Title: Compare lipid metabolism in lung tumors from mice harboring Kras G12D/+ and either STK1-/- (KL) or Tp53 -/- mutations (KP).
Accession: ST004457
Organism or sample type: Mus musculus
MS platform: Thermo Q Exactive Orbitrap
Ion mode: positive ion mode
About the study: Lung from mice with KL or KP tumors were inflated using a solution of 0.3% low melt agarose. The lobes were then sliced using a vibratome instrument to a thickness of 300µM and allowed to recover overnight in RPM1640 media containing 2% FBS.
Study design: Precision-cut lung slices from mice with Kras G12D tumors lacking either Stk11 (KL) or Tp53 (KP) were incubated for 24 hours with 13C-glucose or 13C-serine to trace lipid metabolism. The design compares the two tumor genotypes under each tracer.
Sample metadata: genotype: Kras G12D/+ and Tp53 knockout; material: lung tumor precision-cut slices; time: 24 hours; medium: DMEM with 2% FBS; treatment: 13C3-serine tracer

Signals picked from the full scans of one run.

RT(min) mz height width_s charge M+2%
13.13 868.721 7.4e5 16 - -
13.14 667.529 2.7e6 6 1 -
13.15 537.488 5.1e6 6 1 -
13.15 782.596 3.1e6 6 - -
13.15 857.710 1.8e6 8 1 -
13.15 689.511 1.4e6 6 - -
13.15 649.518 1.3e6 6 1 -
13.16 768.590 3.7e6 17 1 -
13.16 812.543 2.9e6 25 - -
13.16 666.579 2.9e6 6 1 -
13.16 976.805 2.8e6 17 - -
13.16 948.734 2.1e6 5 1 52
13.16 631.470 1.6e6 3 - -
13.16 1193.825 1.1e6 6 1 -
13.16 821.650 1.0e6 13 - -
13.16 835.758 8.7e5 18 - -
13.16 867.657 8.6e5 7 - -
13.16 829.678 8.6e5 10 - -
13.17 706.575 2.7e6 6 1 21
13.17 854.706 1.1e6 4 - -
13.17 837.547 1.1e6 6 - -
13.17 992.760 8.2e5 5 - -
13.18 803.635 4.5e6 10 - -
13.19 887.780 8.6e5 13 - -
13.20 842.654 4.6e6 9 1 -
13.20 872.616 2.0e6 6 - -
13.20 1177.829 1.2e6 5 1 -
13.20 982.871 7.3e5 24 - -
13.20 1122.774 1.8e6 5 1 -
13.20 974.751 1.4e6 7 1 -
13.20 888.783 7.8e5 6 - -
13.21 910.690 1.4e6 6 1 -
13.21 878.662 1.1e6 5 - -
13.21 1341.898 1.0e6 4 - -
13.21 1543.252 7.7e5 4 1 92
13.21 786.637 7.6e5 7 - -
13.21 897.642 7.2e5 6 - -
13.22 914.664 5.5e6 6 1 21
13.22 834.754 1.7e6 14 - -
13.22 804.639 1.4e6 7 - -
13.22 873.619 1.1e6 6 1 -
13.22 931.851 9.7e5 20 - -
13.22 934.785 8.4e5 12 - -
13.23 826.687 5.0e6 7 - -
13.23 802.573 2.2e6 5 1 -
13.23 837.764 1.7e6 14 1 -
13.23 589.555 1.5e6 6 1 -
13.23 793.571 1.2e6 4 - -
13.23 1460.142 1.1e6 5 1 -
13.24 620.597 2.3e6 5 - -
13.24 883.794 1.2e6 17 - -
13.24 666.515 1.0e6 5 - -
13.24 1510.158 9.7e5 4 1 88
13.24 914.847 8.1e5 14 - -
13.24 1031.883 7.6e5 20 - -
13.24 796.739 7.5e5 10 - -
13.24 852.743 7.4e5 12 - -
13.25 626.522 2.2e6 6 - -
13.25 827.662 1.3e6 10 - -
13.25 929.827 8.9e5 20 - -
13.26 960.734 1.3e6 6 1 -
13.26 587.548 8.5e5 8 - -
13.26 903.763 7.9e5 11 - -
13.27 698.255 3.8e6 4 1 32
13.27 665.511 2.5e6 6 - -
13.27 827.691 1.7e6 6 - -
13.27 618.545 1.4e6 6 - -
13.27 621.601 1.4e6 6 1 -
13.27 625.519 4.3e6 6 - -
13.27 951.741 1.3e6 8 - -
13.27 626.572 1.1e6 6 - -
13.27 819.695 9.3e5 7 - -
13.27 666.546 8.8e5 8 - -
13.27 954.751 8.3e5 6 - -
13.27 696.577 8.2e5 10 - -
13.27 1006.880 7.5e5 13 - -
13.28 806.648 3.9e6 4 1 36
13.28 912.838 3.1e6 13 - -
13.28 775.668 3.0e6 5 1 22
13.28 598.540 2.3e6 7 1 -
13.28 622.614 1.4e6 6 1 45
13.28 882.791 1.4e6 15 - -
13.28 673.591 1.2e6 13 1 -
13.28 608.527 7.7e5 5 - -
13.28 762.528 7.2e5 28 - -
13.29 641.511 4.2e6 4 1 -
13.29 710.572 4.0e6 10 1 17
13.29 616.530 2.6e6 6 1 -
13.29 563.503 2.3e6 6 1 -
13.29 604.602 2.2e6 6 1 -
13.29 1136.803 1.8e6 6 1 39
13.29 614.587 1.3e6 6 1 -
13.29 632.597 1.1e6 6 1 -
13.29 906.742 7.7e5 4 - -
13.30 619.529 5.8e6 6 1 10
13.30 1276.354 2.9e6 8 1 -
13.30 695.573 1.6e6 8 - -
13.30 930.849 1.3e6 16 - -
13.30 902.759 9.5e5 11 - -
13.31 718.610 5.2e6 6 1 -
